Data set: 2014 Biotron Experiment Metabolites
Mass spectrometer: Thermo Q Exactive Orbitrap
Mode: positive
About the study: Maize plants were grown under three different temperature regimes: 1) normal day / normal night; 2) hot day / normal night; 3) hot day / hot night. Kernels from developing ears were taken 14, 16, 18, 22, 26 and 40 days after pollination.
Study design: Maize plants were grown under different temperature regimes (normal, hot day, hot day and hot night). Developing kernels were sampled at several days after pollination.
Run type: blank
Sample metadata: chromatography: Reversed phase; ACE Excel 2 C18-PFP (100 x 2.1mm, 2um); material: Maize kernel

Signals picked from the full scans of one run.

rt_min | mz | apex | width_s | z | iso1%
10.35 | 81.046 | 3.8e6 | 3 | - | -
10.35 | 85.040 | 3.7e6 | 3 | 1 | 3
10.35 | 93.045 | 2.1e6 | 3 | - | -
10.45 | 123.079 | 4.9e7 | 2 | 1 | 6
10.45 | 135.080 | 4.1e7 | 1 | 1 | 7
10.45 | 82.053 | 2.5e7 | 1 | 1 | 5
10.45 | 94.053 | 1.9e7 | 1 | 1 | 5
10.45 | 149.082 | 1.3e7 | 2 | 1 | 6
10.45 | 161.082 | 1.0e7 | 2 | 1 | 8
10.45 | 134.071 | 9.2e6 | 1 | - | -
10.45 | 120.056 | 8.3e6 | 1 | 1 | 5
10.45 | 85.040 | 6.1e6 | 1 | 1 | 3
10.45 | 81.046 | 5.7e6 | 1 | - | -
10.45 | 93.045 | 3.3e6 | 1 | - | -
10.45 | 92.038 | 2.0e6 | 1 | - | -
10.45 | 79.030 | 2.7e6 | 1 | 1 | 4
10.45 | 80.038 | 2.0e6 | 1 | - | -
10.58 | 123.079 | 4.9e7 | 1 | 1 | 6
10.58 | 135.080 | 4.5e7 | 1 | 1 | 7
10.58 | 82.053 | 2.6e7 | 1 | 1 | 5
10.58 | 94.053 | 2.2e7 | 1 | 1 | 5
10.58 | 149.082 | 1.5e7 | 2 | 1 | 7
10.58 | 161.082 | 1.2e7 | 1 | 1 | 8
10.58 | 134.071 | 8.7e6 | 1 | - | -
10.58 | 120.056 | 8.4e6 | 1 | 1 | 6
10.58 | 85.040 | 6.5e6 | 1 | 1 | 3
10.58 | 81.046 | 6.2e6 | 1 | - | -
10.58 | 93.045 | 3.9e6 | 1 | - | -
10.58 | 79.030 | 3.4e6 | 1 | 1 | 5
10.58 | 92.038 | 2.3e6 | 1 | - | -
10.58 | 80.038 | 2.3e6 | 1 | - | -
10.67 | 149.082 | 1.0e7 | 2 | 1 | 7
10.67 | 161.082 | 7.5e6 | 2 | 1 | 8
10.67 | 134.071 | 6.0e6 | 2 | - | -
10.68 | 135.080 | 3.2e7 | 2 | 1 | 7
10.68 | 82.053 | 1.9e7 | 2 | 1 | 4
10.68 | 94.053 | 1.4e7 | 2 | 1 | 5
10.68 | 120.056 | 5.7e6 | 2 | 1 | 6
10.68 | 85.040 | 4.8e6 | 1 | 1 | 3
10.68 | 81.046 | 4.5e6 | 2 | - | -
10.68 | 93.045 | 2.5e6 | 2 | - | -
10.68 | 79.030 | 2.1e6 | 1 | 1 | 5
10.76 | 134.071 | 8.4e6 | 1 | - | -
10.76 | 123.079 | 3.9e7 | 2 | 1 | 6
10.76 | 135.080 | 3.3e7 | 2 | 1 | 7
10.76 | 82.053 | 2.0e7 | 2 | 1 | 4
10.76 | 94.053 | 1.4e7 | 2 | 1 | 5
10.76 | 149.082 | 9.6e6 | 2 | 1 | 8
10.76 | 161.082 | 7.5e6 | 2 | 1 | 8
10.76 | 120.056 | 6.4e6 | 2 | 1 | 6
10.76 | 81.046 | 4.5e6 | 2 | - | -
10.76 | 85.040 | 4.4e6 | 2 | 1 | 4
10.76 | 93.045 | 2.3e6 | 2 | - | -
10.76 | 79.030 | 2.1e6 | 1 | 1 | 5
10.86 | 123.079 | 3.5e7 | 2 | 1 | 6
10.86 | 135.080 | 2.8e7 | 2 | 1 | 7
10.86 | 82.053 | 1.8e7 | 1 | 1 | 5
10.86 | 94.053 | 1.4e7 | 2 | 1 | 5
10.86 | 149.082 | 9.3e6 | 2 | 1 | 7
10.86 | 161.082 | 7.1e6 | 2 | 1 | 8
10.86 | 134.071 | 7.0e6 | 1 | - | -
10.86 | 120.056 | 5.4e6 | 1 | 1 | 5
10.86 | 85.040 | 4.5e6 | 2 | 1 | 3
10.86 | 81.046 | 4.3e6 | 2 | - | -
10.86 | 93.045 | 2.4e6 | 1 | - | -
10.86 | 79.030 | 2.1e6 | 1 | 1 | 5
10.96 | 135.080 | 3.1e7 | 1 | 1 | 7
10.96 | 149.082 | 1.0e7 | 1 | 1 | 7
10.96 | 161.082 | 7.8e6 | 1 | 1 | 8
10.96 | 120.056 | 5.6e6 | 1 | - | -
10.96 | 134.071 | 7.1e6 | 1 | - | -
10.98 | 81.046 | 4.1e6 | 1 | - | -
10.99 | 82.053 | 1.8e7 | 1 | 1 | 5
10.99 | 94.053 | 1.3e7 | 1 | - | -
10.99 | 85.040 | 4.2e6 | 1 | 1 | 3
10.99 | 93.045 | 2.3e6 | 1 | - | -
10.99 | 79.030 | 2.1e6 | 1 | 1 | 6
11.04 | 123.079 | 4.1e7 | 2 | 1 | 6
11.04 | 82.053 | 2.1e7 | 2 | 1 | 4
11.04 | 94.053 | 1.4e7 | 2 | 1 | 5
11.04 | 149.082 | 1.0e7 | 2 | 1 | 7
11.04 | 134.071 | 7.6e6 | 2 | - | -
11.04 | 161.082 | 7.5e6 | 2 | 1 | 8
11.04 | 120.056 | 6.0e6 | 2 | 1 | 5
11.04 | 85.040 | 4.8e6 | 2 | 1 | 3
11.04 | 81.046 | 4.5e6 | 2 | - | -
11.04 | 135.080 | 3.0e7 | 2 | 1 | 7
11.04 | 93.045 | 2.5e6 | 2 | - | -
11.04 | 79.030 | 2.2e6 | 2 | 1 | 5
11.11 | 123.079 | 4.5e7 | 4 | 1 | 6
11.11 | 82.053 | 2.4e7 | 1 | 1 | 4
11.11 | 85.040 | 5.8e6 | 1 | - | -
11.11 | 81.046 | 5.8e6 | 1 | - | -
11.11 | 79.030 | 2.8e6 | 1 | 1 | 5
11.11 | 80.038 | 2.0e6 | 1 | - | -
11.14 | 135.080 | 3.7e7 | 1 | 1 | 7
11.14 | 94.053 | 1.8e7 | 1 | 1 | 5
11.14 | 149.082 | 1.2e7 | 4 | 1 | 7
11.14 | 161.082 | 9.5e6 | 4 | 1 | 8
11.14 | 120.056 | 7.4e6 | 1 | 1 | 5
